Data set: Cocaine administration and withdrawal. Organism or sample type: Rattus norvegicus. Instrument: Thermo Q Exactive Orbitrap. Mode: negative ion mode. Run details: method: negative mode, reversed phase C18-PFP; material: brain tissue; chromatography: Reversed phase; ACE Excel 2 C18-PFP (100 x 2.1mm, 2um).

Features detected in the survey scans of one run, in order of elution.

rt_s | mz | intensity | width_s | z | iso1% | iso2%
336 | 616.3 | 4.4e4 | 3 | 1 | 37 | -
336 | 615.9 | 8.9e4 | 2 | 1 | 18 | -
336 | 847.9 | 5.6e4 | 5 | - | - | -
336 | 615.0 | 5.2e4 | 2 | - | - | -
336 | 789.6 | 4.3e4 | 3 | 1 | 42 | -
337 | 283.3 | 3.1e7 | 2 | 1 | 19 | 2
337 | 567.0 | 1.3e6 | 2 | 1 | 31 | -
337 | 367.2 | 5.4e4 | 2 | - | - | -
337 | 381.2 | 4.5e4 | 2 | - | - | -
337 | 956.2 | 4.2e4 | 7 | 1 | 78 | -
337 | 329.0 | 5.5e5 | 2 | 1 | 19 | -
338 | 647.7 | 1.1e5 | 44 | - | - | -
338 | 858.8 | 5.6e4 | 3 | - | - | -
338 | 890.2 | 5.5e4 | 48 | - | - | -
338 | 874.4 | 1.9e5 | 46 | - | - | -
338 | 832.6 | 5.3e4 | 16 | - | - | -
338 | 883.5 | 5.7e4 | 6 | 1 | 80 | -
339 | 309.3 | 5.8e5 | 2 | 1 | 23 | 4
339 | 888.2 | 9.1e4 | 24 | 1 | 86 | -
340 | 295.3 | 7.3e4 | 3 | 1 | 21 | -
340 | 478.3 | 1.5e5 | 2 | 1 | 27 | -
340 | 363.2 | 5.7e4 | 2 | 1 | 34 | -
341 | 567.9 | 5.3e4 | 2 | 1 | 27 | -
341 | 297.3 | 1.3e5 | 3 | - | - | -
341 | 452.3 | 8.1e4 | 2 | 1 | 36 | 10
341 | 554.1 | 5.9e4 | 2 | 1 | 38 | -
344 | 478.3 | 7.7e5 | 2 | 1 | 25 | 6
344 | 297.3 | 2.0e5 | 2 | 1 | 24 | 17
344 | 561.8 | 6.5e4 | 2 | 1 | 35 | 13
344 | 796.1 | 5.5e4 | 6 | 1 | 24 | -
344 | 956.9 | 4.6e4 | 8 | 1 | 64 | -
345 | 618.0 | 7.0e4 | 3 | 1 | 34 | -
345 | 604.1 | 6.9e4 | 2 | 1 | 32 | -
345 | 695.4 | 5.8e4 | 2 | 1 | 30 | 13
346 | 581.5 | 4.7e4 | 4 | 1 | 58 | -
346 | 517.5 | 4.3e4 | 18 | - | - | -
347 | 859.6 | 1.7e5 | 7 | 1 | 65 | -
347 | 594.0 | 7.1e4 | 2 | 1 | 22 | -
347 | 858.9 | 5.6e4 | 4 | - | - | -
347 | 389.2 | 2.8e5 | 2 | 1 | 25 | 5
347 | 301.3 | 1.1e5 | 2 | 1 | 16 | -
347 | 284.3 | 5.1e4 | 2 | - | - | -
347 | 580.1 | 4.8e4 | 2 | - | - | -
347 | 406.9 | 4.5e4 | 3 | - | - | -
348 | 459.4 | 4.4e4 | 4 | 1 | 49 | -
348 | 872.7 | 7.8e4 | 5 | - | - | -
348 | 895.0 | 6.4e4 | 5 | - | - | -
348 | 809.6 | 4.2e4 | 31 | - | - | -
350 | 394.2 | 5.5e4 | 3 | - | - | -
350 | 277.3 | 3.1e5 | 2 | 1 | 21 | 5
350 | 365.2 | 1.4e5 | 2 | 1 | 25 | -
350 | 394.9 | 1.3e5 | 2 | - | - | -
350 | 350.8 | 1.0e5 | 2 | - | - | -
350 | 259.3 | 8.1e4 | 2 | 1 | 18 | 5
351 | 808.5 | 6.7e4 | 39 | - | - | -
352 | 894.7 | 4.6e4 | 3 | - | - | -
353 | 311.4 | 8.6e5 | 2 | 1 | 23 | 3
354 | 400.8 | 1.3e5 | 3 | 1 | 14 | -
354 | 632.6 | 7.6e4 | 14 | 1 | 47 | -
354 | 631.6 | 7.6e4 | 5 | - | - | -
354 | 356.9 | 7.2e4 | 3 | 1 | 19 | -
354 | 283.3 | 2.5e5 | 4 | 1 | 23 | 12
354 | 253.3 | 1.9e5 | 2 | 1 | 16 | -
354 | 371.0 | 7.1e4 | 3 | 1 | 24 | -
354 | 326.9 | 5.5e4 | 4 | 1 | 26 | -
355 | 370.8 | 8.5e4 | 3 | 1 | 20 | -
355 | 400.3 | 4.5e4 | 3 | - | - | -
355 | 886.4 | 4.3e4 | 3 | - | - | -
356 | 847.4 | 6.6e4 | 25 | - | - | -
357 | 556.1 | 5.6e4 | 2 | - | - | -
357 | 415.2 | 5.3e4 | 2 | 1 | 23 | -
357 | 570.0 | 4.8e4 | 2 | - | - | -
357 | 367.4 | 5.2e5 | 3 | 1 | 26 | 6
357 | 480.4 | 3.0e5 | 2 | 1 | 39 | 9
357 | 279.3 | 4.6e4 | 3 | - | - | -
359 | 965.2 | 3.4e5 | 3 | 1 | 28 | 6
359 | 976.2 | 6.2e4 | 3 | 1 | 50 | -
359 | 420.7 | 1.1e5 | 4 | - | - | -
359 | 391.2 | 3.5e5 | 2 | 1 | 29 | -
359 | 303.3 | 3.0e5 | 2 | 1 | 23 | 6
359 | 285.2 | 2.8e5 | 2 | 1 | 21 | 5
359 | 420.9 | 1.4e5 | 3 | - | - | -
359 | 377.0 | 1.2e5 | 2 | 1 | 17 | -
359 | 409.2 | 6.7e4 | 2 | 1 | 24 | -
359 | 317.2 | 5.0e4 | 2 | 1 | 34 | -
359 | 831.7 | 4.8e4 | 38 | - | - | -
360 | 903.4 | 4.6e4 | 6 | 1 | 61 | 25
360 | 848.3 | 5.9e4 | 28 | - | - | -
361 | 660.7 | 5.4e4 | 11 | 1 | 36 | -
361 | 582.1 | 1.0e5 | 2 | 1 | 40 | -
361 | 659.6 | 7.2e4 | 9 | - | - | -
362 | 596.1 | 1.0e5 | 2 | 1 | 34 | 9
362 | 384.9 | 6.6e4 | 4 | 1 | 28 | 7
362 | 428.2 | 4.5e4 | 3 | - | - | -
362 | 279.3 | 4.5e5 | 2 | 1 | 23 | -
362 | 311.4 | 2.5e5 | 3 | 1 | 22 | -
362 | 396.8 | 1.8e5 | 2 | 1 | 28 | 6
362 | 352.8 | 1.4e5 | 2 | 1 | 20 | 5
362 | 876.3 | 1.1e5 | 38 | - | - | -
362 | 309.4 | 4.4e4 | 4 | - | - | -
362 | 428.9 | 8.4e4 | 3 | 1 | 31 | 12
362 | 396.1 | 6.6e4 | 4 | - | - | -
365 | 861.4 | 7.1e4 | 23 | - | - | -
365 | 417.3 | 7.8e4 | 2 | 1 | 20 | -
366 | 902.3 | 4.6e4 | 33 | - | - | -
366 | 533.5 | 9.6e4 | 4 | 1 | 51 | 11
367 | 862.3 | 7.7e4 | 38 | - | - | -
367 | 793.6 | 4.3e4 | 4 | 1 | 43 | 25
369 | 925.3 | 3.3e5 | 4 | 1 | 49 | 9
369 | 834.2 | 5.5e4 | 11 | 1 | 67 | -
369 | 759.6 | 4.3e4 | 14 | - | - | -
369 | 936.1 | 8.5e4 | 2 | - | - | -
369 | 805.6 | 4.9e4 | 3 | - | - | -
370 | 936.8 | 5.8e4 | 6 | - | - | -
370 | 848.3 | 5.7e4 | 9 | - | - | -
370 | 860.2 | 6.2e4 | 8 | - | - | -
371 | 409.4 | 1.6e5 | 4 | 1 | 33 | 9
372 | 863.7 | 2.1e5 | 4 | 1 | 35 | 5
374 | 833.7 | 4.6e4 | 5 | - | - | -
377 | 400.9 | 5.0e4 | 5 | - | - | -
